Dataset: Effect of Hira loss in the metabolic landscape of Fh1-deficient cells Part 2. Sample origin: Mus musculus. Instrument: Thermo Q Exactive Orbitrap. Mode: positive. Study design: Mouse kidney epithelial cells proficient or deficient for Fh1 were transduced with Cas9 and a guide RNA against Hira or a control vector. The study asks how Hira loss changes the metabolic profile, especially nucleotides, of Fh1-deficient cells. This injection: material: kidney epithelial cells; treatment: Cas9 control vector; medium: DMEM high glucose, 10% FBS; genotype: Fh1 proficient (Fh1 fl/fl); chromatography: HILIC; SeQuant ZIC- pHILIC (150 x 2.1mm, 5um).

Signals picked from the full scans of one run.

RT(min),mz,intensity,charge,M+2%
8.25,117.066,4.5e5,-,-
8.25,390.177,2.5e5,-,-
8.25,212.180,2.4e5,-,-
8.25,343.234,2.1e5,-,-
8.25,177.087,1.4e5,-,-
8.25,372.154,1.1e5,-,-
8.25,234.108,1.0e5,-,-
8.27,79.021,9.3e5,-,-
8.27,395.133,5.3e5,-,-
8.27,240.142,4.1e5,-,-
8.27,246.095,4.1e5,-,-
8.27,387.147,3.9e5,-,-
8.27,364.117,3.4e5,-,-
8.27,130.050,2.7e5,-,-
8.27,170.092,2.4e5,-,-
8.27,243.109,1.7e5,-,-
8.27,156.102,1.7e5,-,-
8.27,476.214,1.5e5,-,-
8.27,210.113,1.3e5,-,-
8.27,394.137,1.3e5,-,-
8.27,305.159,1.2e5,-,-
8.29,118.086,9.3e5,-,-
8.29,241.154,6.3e5,-,-
8.29,313.175,3.9e5,1,-
8.29,261.144,2.0e5,-,-
8.29,256.165,2.0e5,-,-
8.29,122.081,1.7e5,-,-
8.29,134.081,1.6e5,-,-
8.29,606.220,1.5e5,-,-
8.29,221.042,1.5e5,-,-
8.29,263.026,1.2e5,-,-
8.29,114.055,1.2e5,-,-
8.29,212.135,1.2e5,-,-
8.29,474.115,1.1e5,-,-
8.32,198.089,6.6e5,-,-
8.32,141.113,5.3e5,-,-
8.32,298.096,4.1e5,-,-
8.32,147.022,3.7e5,-,-
8.32,212.128,3.6e5,-,-
8.32,183.043,2.3e5,-,-
8.32,347.170,2.2e5,-,-
8.32,184.073,2.2e5,-,-
8.32,212.067,1.8e5,-,-
8.32,401.247,1.7e5,-,-
8.32,270.148,1.5e5,-,-
8.34,416.156,6.6e5,1,-
8.34,123.055,2.8e5,-,-
8.34,73.065,1.2e5,-,-
8.34,280.165,1.1e5,-,-
8.34,340.122,1.1e5,-,-
8.34,212.176,1.1e5,-,-
8.36,100.076,3.0e5,-,-
8.36,365.207,2.1e5,-,-
8.36,300.201,1.4e5,-,-
8.36,369.152,1.3e5,-,-
8.38,131.081,6.0e5,-,-
8.38,98.984,5.9e5,-,-
8.38,212.064,2.5e5,-,-
8.40,151.054,9.4e5,-,-
8.40,252.997,5.7e5,-,-
8.40,114.066,5.4e5,-,-
8.40,257.149,4.1e5,-,-
8.40,149.027,2.4e5,-,-
8.40,292.035,1.8e5,-,-
8.40,361.222,1.7e5,-,-
8.42,148.097,9.1e5,1,-
8.42,88.076,5.7e5,-,-
8.42,132.102,5.3e5,-,-
8.42,188.035,3.1e5,-,-
8.42,377.141,1.9e5,-,-
8.42,327.158,1.2e5,-,-
8.44,130.086,3.6e5,-,-
8.44,230.113,3.0e5,-,-
8.44,128.071,1.8e5,-,-
8.46,197.090,7.5e5,1,-
8.46,305.251,2.7e5,-,-
8.46,112.076,1.9e5,-,-
8.46,139.015,1.8e5,-,-
8.46,190.050,1.1e5,-,-
8.48,249.108,2.0e5,-,-
8.48,99.055,2.0e5,-,-
8.48,129.102,1.4e5,-,-
8.51,114.066,5.9e5,-,-
8.51,118.069,4.1e5,-,-
8.51,274.187,3.0e5,-,-
8.51,386.195,1.8e5,-,-
8.55,171.149,5.5e5,-,-
8.55,163.071,1.5e5,-,-
8.55,253.179,1.2e5,-,-
8.57,212.062,2.8e5,-,-
8.57,328.153,1.9e5,-,-
8.57,186.076,1.1e5,-,-
8.59,146.165,7.0e5,-,-
8.59,132.065,6.5e5,-,-
8.59,158.081,2.2e5,-,-
8.59,100.039,1.7e5,-,-
8.59,172.097,1.5e5,-,-
8.61,79.021,9.9e5,-,-
8.61,98.984,6.2e5,-,-
8.61,204.087,6.0e5,-,-
8.61,88.076,5.5e5,-,-
8.61,279.159,3.1e5,-,-
8.61,503.123,1.4e5,-,-
8.63,114.066,5.9e5,-,-
8.63,151.096,2.3e5,-,-
8.63,200.172,1.5e5,-,-
8.63,246.181,1.1e5,-,-
8.65,332.005,3.1e5,-,-
8.69,102.128,1.2e6,-,-
8.69,79.021,8.9e5,-,-
8.69,217.107,2.8e5,-,-
8.69,404.236,2.5e5,-,-
8.69,107.070,1.2e5,-,-
8.69,163.054,1.2e5,-,-
8.72,400.244,6.4e5,-,-
8.72,197.103,6.2e5,-,-
8.72,114.066,5.9e5,-,-
8.72,276.196,4.9e5,1,-
8.72,322.154,1.4e5,-,-
8.72,405.172,1.4e5,-,-
8.72,245.149,1.2e5,-,-
8.74,480.198,2.7e5,1,-
8.74,786.164,2.6e5,1,-
8.74,221.138,1.7e5,-,-
8.74,172.133,1.3e5,-,-
8.76,102.128,1.1e6,-,-
8.76,458.216,7.7e5,1,-
8.76,269.110,4.3e5,-,-
8.76,344.034,2.1e5,-,-
8.76,184.097,1.0e5,-,-
8.78,90.055,7.9e5,-,-
8.78,401.195,3.6e5,-,-
8.78,204.098,2.8e5,-,-
8.78,297.148,1.2e5,-,-
8.78,299.163,1.2e5,-,-
8.78,202.107,1.1e5,-,-
8.78,270.120,1.1e5,-,-
8.78,179.128,1.1e5,-,-
8.80,346.031,2.2e5,-,-
8.82,102.128,1.2e6,-,-
8.82,486.281,2.0e5,-,-
8.82,254.994,1.1e5,-,-
8.84,141.113,6.6e5,-,-
8.84,88.076,6.2e5,-,-
8.84,149.023,4.2e5,-,-
8.84,480.127,3.9e5,-,-
8.84,138.066,2.0e5,-,-
8.84,130.159,1.3e5,-,-
8.84,142.123,1.0e5,-,-
8.86,403.232,9.9e5,-,-
8.86,269.039,5.1e5,-,-
8.86,291.021,1.5e5,-,-
8.86,173.021,1.1e5,-,-
8.88,440.206,2.6e5,1,-
8.88,427.154,2.0e5,-,-
8.88,502.109,1.2e5,-,-
8.88,691.214,1.1e5,-,-
8.90,342.202,3.8e5,-,-
8.90,127.087,1.9e5,-,-
8.90,432.068,1.6e5,-,-
8.90,183.102,1.2e5,-,-
8.92,98.984,6.9e5,-,-
8.92,656.252,5.7e5,1,-
8.95,171.076,3.9e5,-,-
8.95,180.087,3.1e5,-,-
8.95,474.161,3.0e5,-,-
8.95,332.999,2.9e5,-,-
8.95,212.059,1.8e5,-,-
8.97,86.060,8.2e5,-,-
8.97,617.219,1.7e5,-,-
8.97,279.118,1.4e5,-,-
8.97,212.132,1.4e5,-,-
8.97,89.071,1.2e5,-,-
8.97,222.170,1.2e5,-,-
8.97,189.123,1.1e5,-,-
8.97,244.118,1.1e5,-,-
8.99,506.296,2.2e5,-,-
8.99,461.139,2.1e5,-,-
8.99,425.214,1.8e5,-,-
8.99,445.666,1.8e5,-,-
8.99,550.708,1.6e5,2,-
8.99,189.100,1.1e5,-,-
9.01,229.118,1.1e6,-,-
9.01,344.091,8.0e5,1,-
9.01,382.200,7.3e5,1,-
9.01,134.081,5.2e5,-,-
9.01,166.086,3.7e5,-,-
9.01,186.124,2.1e5,-,-
9.01,212.183,1.7e5,-,-
9.01,503.123,1.3e5,-,-
9.01,257.124,1.3e5,-,-
9.01,150.058,1.2e5,-,-
9.01,375.223,1.1e5,-,-
9.03,136.062,4.9e5,-,-
9.03,234.089,1.6e5,-,-
9.03,145.097,1.3e5,-,-
9.03,472.208,1.3e5,-,-
9.03,472.240,1.1e5,-,-
9.05,112.087,1.9e5,-,-
9.05,430.071,1.6e5,-,-
9.05,101.071,1.6e5,-,-
9.05,297.117,1.3e5,-,-
9.05,198.185,1.3e5,-,-
9.07,216.066,8.5e5,-,-
9.07,447.159,3.5e5,-,-
9.07,369.151,2.1e5,1,-
9.07,129.066,1.9e5,-,-
9.07,172.110,1.5e5,-,-
9.07,384.149,1.2e5,-,-
9.07,109.076,1.1e5,-,-
9.09,74.060,1.3e6,-,-
9.09,114.091,1.1e6,-,-
9.09,79.021,9.1e5,-,-
9.09,88.076,6.7e5,-,-
9.09,263.073,5.9e5,-,-
9.09,385.128,5.8e5,-,-
9.09,339.621,4.6e5,-,-
9.09,596.216,3.9e5,-,-
9.09,212.063,3.3e5,-,-
9.09,212.124,3.0e5,-,-
9.09,196.073,2.6e5,-,-
9.09,142.086,2.3e5,-,-
9.09,425.177,1.5e5,-,-
9.09,409.244,1.2e5,-,-
9.11,446.168,5.6e5,-,-
9.11,405.200,2.7e5,-,-
9.11,209.069,1.4e5,-,-
9.11,156.102,1.3e5,-,-
9.13,148.097,6.5e5,-,-
9.13,125.107,1.8e5,-,-
9.13,162.076,1.8e5,-,-
9.13,240.170,1.4e5,-,-
9.13,259.092,1.2e5,-,-
9.13,215.102,1.2e5,-,-
9.13,237.076,1.2e5,-,-
9.15,424.186,3.8e5,-,-
9.15,234.064,2.5e5,-,-
9.15,354.035,1.9e5,-,-
9.15,286.139,1.7e5,-,-
9.15,177.054,1.4e5,-,-
9.15,164.029,1.3e5,-,-
9.15,234.121,1.1e5,-,-
9.15,212.054,1.1e5,-,-
9.18,117.091,1.8e5,-,-
9.18,126.091,1.5e5,-,-
9.18,170.128,1.2e5,-,-
9.18,348.028,1.1e5,-,-
9.18,472.180,1.1e5,-,-
9.18,601.191,1.0e5,-,-
9.20,212.180,3.8e5,-,-
9.20,212.009,3.6e5,-,-
9.20,168.077,3.1e5,-,-
9.20,120.029,2.8e5,-,-
9.20,439.210,2.5e5,-,-
9.20,120.103,2.1e5,-,-
9.20,760.582,1.8e5,-,-
9.20,191.128,1.3e5,-,-
9.20,212.135,1.3e5,-,-
9.20,189.087,1.2e5,-,-
9.22,120.071,4.9e5,-,-
9.22,196.080,4.1e5,-,-
9.22,120.052,3.5e5,-,-
9.22,234.108,3.1e5,-,-
9.22,98.060,3.1e5,-,-
9.22,120.078,2.8e5,-,-
9.22,155.043,2.1e5,-,-
9.22,208.162,2.1e5,-,-
9.22,204.056,1.7e5,-,-
9.22,399.600,1.7e5,-,-
9.22,354.284,1.6e5,-,-
9.22,147.080,1.3e5,-,-
9.24,161.092,1.1e6,1,-
9.24,331.153,9.9e5,-,-
9.24,133.061,9.4e5,1,-
9.24,358.197,8.8e5,1,-
9.24,446.066,4.7e5,-,-
9.24,143.081,3.0e5,-,-
9.24,219.047,2.4e5,-,-
9.24,421.199,1.9e5,-,-
9.24,76.039,1.7e5,-,-
9.24,239.149,1.7e5,-,-
9.24,330.096,1.6e5,-,-
9.24,279.100,1.3e5,-,-
9.24,452.117,1.3e5,-,-
9.24,221.063,1.2e5,-,-
9.26,406.131,4.6e5,-,-
9.26,502.275,4.3e5,-,-
9.26,125.071,3.5e5,-,-
9.26,308.114,3.2e5,-,-
9.26,422.183,2.8e5,-,-
9.26,210.089,2.7e5,-,-
9.26,378.132,2.3e5,-,-
9.26,283.101,1.7e5,-,-
9.26,410.183,1.5e5,-,-
9.26,194.098,1.5e5,-,-
9.28,261.121,8.3e5,-,-
9.28,84.044,5.7e5,-,-
9.28,270.148,3.1e5,-,-
9.28,288.253,3.1e5,-,-
9.28,487.279,3.0e5,-,-
9.28,97.076,2.6e5,-,-
9.28,466.228,2.3e5,-,-
9.28,103.052,1.7e5,-,-
9.28,505.220,1.6e5,-,-
9.28,477.309,1.3e5,-,-
9.28,354.157,1.3e5,-,-
9.28,142.948,1.3e5,-,-
9.30,120.070,1.1e6,1,92
9.30,213.094,9.5e5,-,-
9.30,121.062,6.6e5,-,-
9.30,120.079,5.4e5,-,-
9.30,212.126,5.3e5,-,-
9.30,120.053,3.8e5,-,-
9.30,212.012,3.5e5,-,-
9.30,120.030,3.5e5,-,-
9.30,522.290,3.4e5,-,-
9.30,448.063,3.4e5,-,-
9.30,488.178,2.5e5,-,-
9.30,330.072,2.4e5,-,-
9.30,492.117,1.4e5,-,-
9.30,120.081,1.4e5,-,-
9.30,391.189,1.4e5,-,-
9.30,332.156,1.3e5,-,-
9.30,438.178,1.3e5,-,-
9.30,281.029,1.2e5,-,-
9.32,212.103,7.0e5,-,-
9.32,244.079,5.6e5,-,-
9.32,391.101,5.2e5,-,-
9.32,228.123,3.5e5,-,-
9.32,212.112,2.8e5,-,-
9.32,252.048,2.5e5,-,-
9.32,233.063,2.2e5,-,-
9.32,234.089,2.2e5,-,-
9.32,235.154,1.7e5,-,-
9.32,219.097,1.7e5,-,-
9.32,73.065,1.3e5,-,-
9.32,115.086,1.1e5,-,-
9.34,212.108,6.8e5,-,-
9.34,602.189,3.3e5,-,-
9.34,212.072,2.5e5,-,-
9.34,102.059,1.9e5,-,-
9.34,380.151,1.9e5,-,-
9.34,260.160,1.9e5,-,-
9.34,183.078,1.9e5,-,-
9.34,154.086,1.8e5,-,-
9.34,383.115,1.7e5,-,-
9.34,450.060,1.7e5,-,-
9.34,340.122,1.5e5,-,-
9.34,171.104,1.2e5,-,-
9.34,115.075,1.2e5,-,-
9.36,275.103,9.8e5,-,-
9.36,88.076,7.5e5,-,-
9.36,111.066,3.5e5,-,-
9.36,160.097,2.9e5,-,-
9.36,394.189,2.2e5,-,-
9.36,176.092,1.8e5,-,-
9.38,194.117,1.2e6,1,-
9.38,212.081,6.0e5,-,-
9.38,168.069,2.5e5,-,-
9.38,100.112,2.0e5,-,-
9.38,414.140,1.9e5,-,-
9.38,194.080,1.9e5,-,-
9.38,474.255,1.7e5,-,-
9.38,519.178,1.4e5,-,-
9.38,399.144,1.4e5,-,-
9.38,150.112,1.3e5,-,-
9.38,89.060,1.1e5,-,-
9.40,212.177,2.5e5,-,-
9.40,246.181,1.9e5,-,-
9.40,461.139,1.8e5,-,-
9.40,304.100,1.7e5,-,-
9.40,401.247,1.7e5,-,-
9.40,327.141,1.4e5,-,-
9.40,268.104,1.2e5,-,-
9.42,308.091,6.9e5,-,-
9.42,335.094,3.6e5,-,-
9.42,570.179,3.4e5,-,-
9.42,241.129,3.1e5,-,-
9.42,332.095,3.0e5,-,-
9.42,314.085,2.3e5,-,-
9.42,212.129,2.3e5,-,-
9.42,491.179,2.0e5,-,-
9.42,224.128,1.6e5,-,-
9.42,390.105,1.6e5,-,-
9.42,230.122,1.5e5,-,-
9.42,231.134,1.2e5,-,-
9.42,386.146,1.0e5,-,-
9.42,546.182,1.0e5,-,-
9.44,484.106,6.4e5,-,-
9.44,282.118,2.6e5,-,-
9.44,274.091,2.4e5,-,-
9.44,359.091,2.0e5,-,-
9.44,101.071,1.4e5,-,-
9.46,98.984,7.7e5,-,-
9.46,148.004,5.9e5,-,-
9.46,144.982,5.5e5,-,-
9.46,398.033,3.9e5,-,-
9.46,236.150,3.2e5,-,-
9.46,560.205,3.0e5,-,-
9.46,157.097,2.5e5,-,-
